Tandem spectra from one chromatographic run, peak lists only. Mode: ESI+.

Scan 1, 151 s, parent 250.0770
84.9529, 45%; 107.0510, 82%; 130.1624, 17%; 133.0443, 40%; 158.0955, 11%; 159.0157, 61%; 177.0213, 47%; 181.9891, 32%; 186.0532, 80%; 187.2360, 10%; 189.0492, 39%; 201.0111, 100%; 215.0305, 81%; 219.0188, 43%; 224.0746, 53%; 231.0945, 44%; 231.1204, 32%; 233.0746, 48%; 237.0259, 62%; 241.0366, 58%; 241.0747, 48%; 250.0785, 50%

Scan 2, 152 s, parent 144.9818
84.9598, 7%; 103.9616, 4%; 121.9666, 78%; 122.9704, 18%; 131.9648, 5%; 144.9813, 100%

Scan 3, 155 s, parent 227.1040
93.0741, 9%; 184.9859, 8%; 185.0730, 14%; 189.0476, 13%; 200.1203, 10%; 203.0936, 12%; 205.0877, 8%; 205.9685, 9%; 207.0595, 15%; 208.2241, 3%; 209.0958, 10%; 209.1583, 11%; 209.1935, 13%; 212.0622, 11%; 217.0390, 10%; 225.0686, 9%; 227.1027, 100%

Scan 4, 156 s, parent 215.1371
138.0998, 31%; 154.1209, 81%; 172.1387, 100%; 172.9504, 24%; 197.1204, 25%; 211.0136, 23%; 215.1344, 60%

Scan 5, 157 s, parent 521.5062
121.0400, 48%; 133.0821, 40%; 163.0381, 45%; 166.0230, 39%; 175.0762, 86%; 177.1085, 77%; 191.0790, 40%; 194.9660, 50%; 216.9656, 62%; 219.0970, 100%; 221.1340, 52%; 229.0700, 47%; 233.0798, 52%; 242.9885, 67%; 243.1400, 48%; 249.8963, 55%; 250.8997, 46%; 261.0618, 79%; 279.1145, 41%; 288.8987, 39%; 303.1833, 55%; 306.0168, 47%; 311.1916, 58%; 312.9830, 55%; 317.1931, 53%; 325.1641, 42%; 329.0844, 64%; 337.1060, 43%; 339.9406, 46%; 351.1803, 61%; 424.1285, 52%; 429.0719, 42%; 448.1552, 49%; 462.9806, 48%; 503.3051, 78%; 504.3322, 41%

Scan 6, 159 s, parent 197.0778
109.0965, 15%; 128.0214, 21%; 156.9642, 7%; 157.0659, 16%; 179.0975, 7%; 197.0752, 100%

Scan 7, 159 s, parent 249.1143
157.0474, 69%; 159.0728, 22%; 181.0618, 67%; 187.0692, 37%; 189.0929, 47%; 191.0710, 53%; 204.0681, 65%; 231.0448, 45%; 233.0719, 80%; 233.2230, 50%; 237.1353, 100%; 245.1165, 46%

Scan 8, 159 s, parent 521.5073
89.0606, 46%; 133.0895, 83%; 150.9696, 41%; 166.0881, 39%; 177.1154, 43%; 205.1887, 39%; 238.9485, 31%; 249.1191, 29%; 261.1114, 35%; 262.9492, 40%; 263.1550, 33%; 281.9415, 35%; 287.1788, 28%; 309.1202, 47%; 309.1592, 61%; 311.1867, 33%; 341.9146, 31%; 381.1537, 29%; 394.1826, 51%; 400.0494, 35%; 424.4639, 47%; 425.0761, 43%; 427.7674, 29%; 452.9399, 34%; 454.9424, 29%; 467.2716, 37%; 477.0164, 28%; 480.3065, 38%; 480.4838, 29%; 481.3439, 34%; 481.4878, 48%; 497.2828, 31%; 498.4896, 34%; 501.1453, 30%; 503.3152, 100%; 519.1425, 48%

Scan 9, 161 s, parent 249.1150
157.0646, 6%; 161.0663, 7%; 170.0717, 11%; 171.0410, 8%; 172.2200, 2%; 173.0607, 6%; 174.0660, 8%; 187.0689, 10%; 188.0749, 9%; 189.0381, 9%; 195.1189, 7%; 199.0798, 9%; 202.0457, 10%; 203.0496, 6%; 204.0784, 7%; 213.1092, 5%; 215.1279, 7%; 215.2415, 3%; 227.1033, 33%; 231.0995, 5%; 233.0679, 12%; 249.1113, 100%

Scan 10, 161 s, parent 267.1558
159.0805, 2%; 171.0822, 3%; 172.0481, 3%; 175.0776, 5%; 181.0919, 5%; 185.1102, 4%; 187.0784, 11%; 197.0635, 4%; 201.0501, 3%; 203.9641, 2%; 204.0760, 6%; 205.0888, 8%; 209.0759, 3%; 209.1126, 4%; 222.1207, 4%; 227.2026, 4%; 228.7987, 4%; 231.1055, 4%; 237.0889, 6%; 244.0146, 3%; 245.1074, 4%; 249.1100, 100%; 249.1503, 14%; 250.1151, 25%; 251.1567, 4%; 257.2397, 4%; 263.1125, 5%; 267.1536, 74%

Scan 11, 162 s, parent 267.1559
109.0976, 3%; 111.0511, 5%; 120.0774, 3%; 123.0816, 6%; 135.0793, 4%; 146.1097, 4%; 159.0801, 5%; 172.0466, 3%; 174.0549, 4%; 177.0580, 2%; 181.0722, 4%; 187.0778, 10%; 189.0914, 6%; 190.9553, 3%; 191.1108, 2%; 200.0571, 3%; 201.0193, 3%; 203.0713, 4%; 204.0800, 6%; 206.0977, 2%; 224.0854, 4%; 224.1093, 3%; 226.0757, 3%; 231.1047, 3%; 231.1365, 2%; 232.1015, 2%; 235.2108, 3%; 237.1203, 8%; 248.0963, 3%; 249.1101, 100%; 250.1198, 22%; 251.1325, 4%; 251.2404, 5%; 267.1590, 56%

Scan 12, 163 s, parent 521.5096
89.0607, 46%; 133.0838, 33%; 175.0986, 26%; 177.1128, 22%; 189.0952, 23%; 199.0694, 26%; 208.9667, 23%; 228.9105, 24%; 229.9178, 22%; 245.9415, 31%; 246.9239, 24%; 247.9393, 25%; 250.1143, 20%; 267.0888, 28%; 282.9879, 23%; 297.1763, 27%; 299.1816, 20%; 303.0960, 21%; 307.9730, 26%; 315.1664, 32%; 330.9592, 29%; 332.1660, 32%; 337.1019, 20%; 354.2348, 21%; 357.1599, 24%; 367.1736, 23%; 377.8742, 26%; 399.0378, 33%; 411.9712, 19%; 431.1685, 22%; 433.4595, 33%; 445.1654, 22%; 461.1277, 29%; 461.3048, 31%; 503.3011, 100%; 504.3116, 26%

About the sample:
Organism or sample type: Homo sapiens
Instrument: maXis
Preparation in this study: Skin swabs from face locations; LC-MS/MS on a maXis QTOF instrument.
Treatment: Colgate facial cleanser
Time: day 14, 84 hours after use
Material: facial skin swab
Title: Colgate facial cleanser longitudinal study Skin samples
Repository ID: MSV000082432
